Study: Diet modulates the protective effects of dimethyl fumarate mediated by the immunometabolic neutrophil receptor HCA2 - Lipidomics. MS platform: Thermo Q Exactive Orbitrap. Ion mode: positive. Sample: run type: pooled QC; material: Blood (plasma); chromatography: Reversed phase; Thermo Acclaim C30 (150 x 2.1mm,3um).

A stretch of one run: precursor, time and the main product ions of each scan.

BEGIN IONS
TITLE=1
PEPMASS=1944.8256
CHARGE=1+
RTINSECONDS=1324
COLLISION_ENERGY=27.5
135.1171 191
141.8035 113
143.3356 115
147.1160 139
161.1307 154
173.8336 127
369.3525 999
370.3559 214
680.6395 359
742.2866 223
1027.8014 231
1694.0632 237
END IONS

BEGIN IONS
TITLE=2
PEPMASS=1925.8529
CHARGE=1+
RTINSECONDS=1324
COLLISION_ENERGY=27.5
135.1154 84
147.1169 67
147.8847 67
160.0535 70
161.1326 88
161.6304 65
178.8143 69
225.4870 81
239.8957 79
248.6395 85
262.4433 81
272.2317 85
305.2471 133
357.4331 105
369.3513 999
370.3567 185
378.7530 89
386.9222 93
405.4077 105
408.7973 96
425.8885 97
446.3560 98
498.5989 100
647.5847 129
673.5944 288
674.5991 210
675.6042 274
1174.8936 124
1384.2096 150
1540.3234 135
1619.4575 134
END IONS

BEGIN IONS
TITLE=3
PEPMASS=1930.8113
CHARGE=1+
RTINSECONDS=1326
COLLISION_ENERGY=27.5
162.0050 285
164.4359 314
170.3167 283
176.2050 336
195.0170 398
264.2841 447
292.3628 485
369.3563 637
680.6279 999
958.1066 550
1104.5200 526
END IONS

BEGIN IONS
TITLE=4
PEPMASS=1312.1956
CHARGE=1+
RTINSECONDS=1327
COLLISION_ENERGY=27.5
91.9514 851
137.1188 209
165.9427 230
232.2688 246
305.2471 575
310.6756 250
332.6715 234
673.5898 999
1125.7006 320
END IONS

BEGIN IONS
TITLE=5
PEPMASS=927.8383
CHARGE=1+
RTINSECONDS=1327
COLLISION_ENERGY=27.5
83.0862 211
97.1017 194
330.9463 176
927.8303 999
END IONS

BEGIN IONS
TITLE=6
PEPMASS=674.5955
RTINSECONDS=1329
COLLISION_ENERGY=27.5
64.9430 155
91.9519 999
94.8980 156
104.0563 173
122.1085 194
337.2835 177
END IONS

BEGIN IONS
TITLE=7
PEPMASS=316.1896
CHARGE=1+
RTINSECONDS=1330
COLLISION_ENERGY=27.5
91.9488 59
91.9540 69
165.0499 34
260.1276 50
316.1892 999
END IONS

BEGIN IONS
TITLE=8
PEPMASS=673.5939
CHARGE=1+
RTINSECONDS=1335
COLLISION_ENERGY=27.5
77.1039 225
91.9507 999
256.2038 346
318.1663 255
338.2021 321
349.9399 237
462.6508 319
494.4836 268
611.7134 242
END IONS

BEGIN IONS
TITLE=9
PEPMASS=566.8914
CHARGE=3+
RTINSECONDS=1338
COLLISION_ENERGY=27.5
122.7162 404
143.7894 399
177.0807 491
226.9517 999
231.2817 494
269.5289 552
330.2109 587
431.7186 698
464.9056 683
523.9511 787
592.3682 693
971.9597 873
1291.7759 863
END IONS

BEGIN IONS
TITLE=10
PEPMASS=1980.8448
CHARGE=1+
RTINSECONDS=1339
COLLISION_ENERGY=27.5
136.1036 53
147.1171 61
151.2824 55
157.1136 53
273.6168 61
289.4341 67
307.2617 450
369.3532 305
663.0071 92
675.6077 999
676.6146 238
678.3622 88
END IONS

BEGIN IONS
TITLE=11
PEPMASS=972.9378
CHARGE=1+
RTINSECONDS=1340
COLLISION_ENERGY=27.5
91.9525 999
97.1015 662
111.1166 373
121.0606 326
220.0819 349
314.1614 391
362.1416 368
592.1472 386
END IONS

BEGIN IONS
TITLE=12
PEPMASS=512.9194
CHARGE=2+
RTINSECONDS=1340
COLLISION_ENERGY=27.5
83.4971 503
91.9500 999
100.9067 536
175.4647 466
324.7468 559
332.3045 491
732.7714 638
END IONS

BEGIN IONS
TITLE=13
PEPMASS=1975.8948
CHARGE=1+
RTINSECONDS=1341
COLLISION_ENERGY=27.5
147.1170 120
161.1323 135
162.6546 50
163.6433 51
174.3504 47
175.1485 67
243.2119 113
318.5736 68
329.0294 68
369.3523 999
370.3585 165
572.4242 79
582.7073 73
1045.4271 110
1569.6923 106
1600.4531 96
END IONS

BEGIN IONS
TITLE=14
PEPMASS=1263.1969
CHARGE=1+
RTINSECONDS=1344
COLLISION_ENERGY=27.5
91.9532 999
95.0858 592
128.0401 236
168.0618 220
456.8993 253
651.4891 255
1258.8591 308
END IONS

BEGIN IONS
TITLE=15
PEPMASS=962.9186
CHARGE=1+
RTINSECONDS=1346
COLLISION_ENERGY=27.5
91.9504 999
111.1177 225
281.2375 192
557.9587 215
599.2014 238
636.8901 209
END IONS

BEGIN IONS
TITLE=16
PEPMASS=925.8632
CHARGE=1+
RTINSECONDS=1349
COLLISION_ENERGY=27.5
71.0862 52
85.1014 75
91.9489 77
91.9540 95
187.2301 52
669.7836 72
775.0957 64
925.8580 999
END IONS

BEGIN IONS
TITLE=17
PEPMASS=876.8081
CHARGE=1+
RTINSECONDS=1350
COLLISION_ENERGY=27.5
81.0699 295
83.0856 576
91.9535 999
97.1017 340
153.0556 307
331.8648 436
559.1886 383
577.5170 901
649.4710 385
776.9281 370
END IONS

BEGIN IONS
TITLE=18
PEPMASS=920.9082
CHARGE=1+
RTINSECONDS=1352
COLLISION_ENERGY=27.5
69.9986 215
85.1017 451
91.9469 185
91.9520 999
125.0417 168
226.9521 759
240.9678 455
436.4869 240
479.5854 216
518.2462 195
544.6130 205
END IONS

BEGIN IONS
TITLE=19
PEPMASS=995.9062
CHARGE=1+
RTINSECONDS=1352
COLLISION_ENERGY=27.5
91.9502 167
139.0953 154
191.1583 176
192.8100 149
249.1591 179
535.3553 183
952.3657 203
995.8945 999
END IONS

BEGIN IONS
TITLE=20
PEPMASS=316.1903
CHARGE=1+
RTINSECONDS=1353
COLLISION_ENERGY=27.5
69.9847 24
84.9669 24
90.1089 25
91.9503 31
168.0208 32
260.1262 37
316.1891 999
END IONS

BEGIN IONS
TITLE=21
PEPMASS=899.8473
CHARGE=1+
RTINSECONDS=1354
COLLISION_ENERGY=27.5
91.9510 429
108.1487 109
149.0396 120
452.3958 128
571.2595 129
716.4159 129
899.8415 999
END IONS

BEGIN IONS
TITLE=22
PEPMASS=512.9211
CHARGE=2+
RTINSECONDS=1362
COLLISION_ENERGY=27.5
84.5186 520
91.9522 999
104.2945 498
107.5696 589
110.4309 517
115.7074 686
123.3218 614
146.6337 653
165.3076 573
173.1031 573
221.8052 646
520.7219 727
END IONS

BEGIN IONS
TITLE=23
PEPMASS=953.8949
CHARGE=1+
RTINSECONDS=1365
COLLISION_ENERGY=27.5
91.9499 481
249.3144 124
369.3985 138
677.9289 126
695.9870 125
953.8881 999
END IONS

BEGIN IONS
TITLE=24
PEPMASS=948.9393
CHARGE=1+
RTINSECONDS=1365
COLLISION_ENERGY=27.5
71.0860 662
85.1015 572
91.9490 999
91.9553 389
109.9902 286
144.1023 264
405.8840 350
835.5944 333
END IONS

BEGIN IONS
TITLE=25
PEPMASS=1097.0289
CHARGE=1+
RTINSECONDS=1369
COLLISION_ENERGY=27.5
91.9519 999
164.9155 151
189.8223 164
285.6923 167
286.2245 169
1073.4639 243
END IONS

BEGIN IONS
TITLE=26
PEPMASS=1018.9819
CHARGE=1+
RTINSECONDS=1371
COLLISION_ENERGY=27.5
91.9470 179
91.9520 999
95.0861 272
316.0387 175
END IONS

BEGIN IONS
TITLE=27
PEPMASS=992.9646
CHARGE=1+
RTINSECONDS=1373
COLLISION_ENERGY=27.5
85.1016 494
91.9488 999
91.9551 628
95.0858 417
226.9518 369
635.5963 622
663.6337 446
691.6570 656
719.6844 616
END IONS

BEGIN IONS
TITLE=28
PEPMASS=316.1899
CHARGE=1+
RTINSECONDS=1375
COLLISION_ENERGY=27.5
91.9492 35
128.1228 23
256.2643 35
316.1894 999
END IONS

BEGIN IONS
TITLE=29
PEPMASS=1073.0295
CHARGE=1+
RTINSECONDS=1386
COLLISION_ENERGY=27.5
81.0700 427
91.9501 999
91.9552 493
94.9961 538
97.1011 507
136.9313 440
401.1895 547
421.4319 498
577.5195 880
773.7385 747
END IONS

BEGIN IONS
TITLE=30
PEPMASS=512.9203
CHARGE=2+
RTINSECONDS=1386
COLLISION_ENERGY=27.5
74.5866 279
78.5849 319
91.9511 999
103.0923 299
126.5152 338
255.3833 298
END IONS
